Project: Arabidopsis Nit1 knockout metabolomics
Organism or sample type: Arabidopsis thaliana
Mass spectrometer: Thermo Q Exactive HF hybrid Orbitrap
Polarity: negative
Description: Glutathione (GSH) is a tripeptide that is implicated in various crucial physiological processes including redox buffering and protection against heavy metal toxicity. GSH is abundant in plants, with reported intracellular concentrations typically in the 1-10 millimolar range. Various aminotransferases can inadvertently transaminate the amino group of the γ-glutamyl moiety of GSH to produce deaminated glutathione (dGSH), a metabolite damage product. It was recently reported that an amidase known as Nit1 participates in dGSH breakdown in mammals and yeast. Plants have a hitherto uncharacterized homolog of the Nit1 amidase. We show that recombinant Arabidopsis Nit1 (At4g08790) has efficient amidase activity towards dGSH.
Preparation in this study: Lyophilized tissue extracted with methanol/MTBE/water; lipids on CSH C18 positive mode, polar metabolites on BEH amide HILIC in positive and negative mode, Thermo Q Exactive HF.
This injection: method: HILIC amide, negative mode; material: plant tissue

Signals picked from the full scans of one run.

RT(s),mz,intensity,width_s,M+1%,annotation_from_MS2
496,61.987,9.5e6,4,-,
496,191.056,5.9e6,3,-,C7H11O6-
496,173.092,4.2e6,2,10,
499,387.115,2.1e8,2,15,
499,404.105,8.7e7,2,14,
499,341.109,7.3e7,2,14,
499,475.131,1.6e7,3,19,
499,507.157,7.6e6,2,21,
499,683.226,1.5e7,2,26,
499,231.932,5.5e6,11,-,
501,566.173,5.6e6,3,27,
502,224.056,8.5e6,4,12,C10H10NO5-
503,376.110,4.2e6,3,11,
504,189.087,6.4e6,3,8,C7H13N2O4-
507,209.066,1.3e7,4,8,C7H13O7-
507,246.046,9.8e6,3,22,
508,302.101,9.0e6,3,10,
508,145.061,6.4e8,3,6,
508,245.043,1.4e8,3,-,
508,127.050,2.7e7,3,5,C5H7N2O2-
508,128.034,1.1e7,3,6,C5H6NO3-
508,402.165,1.0e7,3,17,
508,291.131,8.0e6,3,13,C10H19N4O6-
509,61.987,2.0e7,3,-,
509,150.092,6.8e6,3,7,
510,337.078,9.0e7,3,13,ascorbyl glucoside; C12H18O11 [M-H]-
510,146.045,5.5e7,2,5,
511,132.040,8.5e6,1,-,
512,175.046,9.9e7,2,4,C4H8N4O4 [M-H]-
512,351.102,6.9e7,2,7,C8H15N8O8-
512,89.034,2.9e7,2,2,
512,191.019,1.5e7,5,6,C6H7O7-
512,147.029,8.7e6,2,5,C5H7O5-
512,177.040,7.6e6,3,6,
512,72.008,6.0e6,3,-,
512,234.025,5.3e6,3,8,C7H8NO8-
512,187.072,4.7e6,3,9,Aceglutamide; C7H12N2O4 [M-H]-
512,165.040,5.7e7,9,6,
512,209.066,1.4e7,5,8,C7H13O7-
512,179.055,1.0e7,7,7,
512,74.023,7.0e6,3,2,
512,135.029,4.6e6,4,6,
513,104.034,1.6e8,3,3,
513,61.987,1.6e7,2,-,
514,191.055,5.7e6,4,7,C7H11O6-
515,61.987,2.1e7,3,-,
516,285.082,4.4e6,3,9,
517,131.045,2.7e8,3,0,
517,113.034,2.9e7,3,5,
517,114.018,1.3e7,3,5,C4H4NO3-
517,132.048,1.2e7,3,15,
519,149.064,1.7e7,2,5,
519,195.050,1.5e7,14,6,C6H12O7 [M-H]-
519,207.051,5.1e6,7,-,C7H11O7-
520,146.045,7.8e8,3,6,
520,128.034,4.5e7,3,6,
520,102.055,3.8e7,3,4,
520,115.003,6.3e6,8,-,
520,315.081,6.5e6,3,10,
522,61.987,9.2e6,4,-,
523,225.061,2.9e7,3,8,C7H13O8-
523,174.088,1.7e7,2,7,
523,131.082,8.2e6,2,6,
525,214.048,1.1e7,2,5,C5H13NO6P-
528,61.987,2.0e7,1,-,
528,332.084,7.2e6,2,10,C9H18NO12-
529,165.040,8.2e7,4,6,C5H9O6-
529,149.045,1.2e7,3,5,
529,179.055,9.4e6,4,7,
529,135.029,7.6e6,4,5,Threonic acid; C4H8O5 [M-H]-
529,124.983,6.2e6,4,-,
529,209.066,5.7e6,3,8,C7H13O7-
529,404.105,5.4e6,6,16,
529,255.106,4.2e6,5,6,
529,61.987,3.1e7,3,-,
532,61.987,1.0e7,2,-,
534,61.987,5.8e6,3,-,
535,133.013,3.7e7,16,4,C4H5O5-
536,306.077,7.4e6,3,10,
536,61.987,4.6e6,2,-,
539,61.987,5.2e6,1,-,
540,61.987,5.3e6,3,-,
541,242.078,2.9e7,3,10,
541,485.164,4.2e6,2,21,C18H25N6O10-
543,61.987,5.2e6,4,-,
544,195.050,5.3e7,6,7,C6H12O7 [M-H]-
544,135.029,3.2e7,4,4,
544,191.019,1.3e7,6,6,Citric acid; C6H8O7 [M-H]-
544,207.014,7.5e6,4,6,C6H7O8-
544,237.061,7.2e6,4,9,
544,207.051,5.0e6,3,9,C7H11O7-
545,135.048,1.8e7,4,4,
545,88.039,8.0e6,4,3,
545,307.115,6.8e6,4,12,
545,133.032,6.5e6,4,2,
545,132.029,1.4e8,3,0,
547,236.023,7.1e6,4,7,
550,96.968,1.5e8,2,0,
550,78.958,1.9e7,3,-,
551,96.968,1.6e8,5,-,
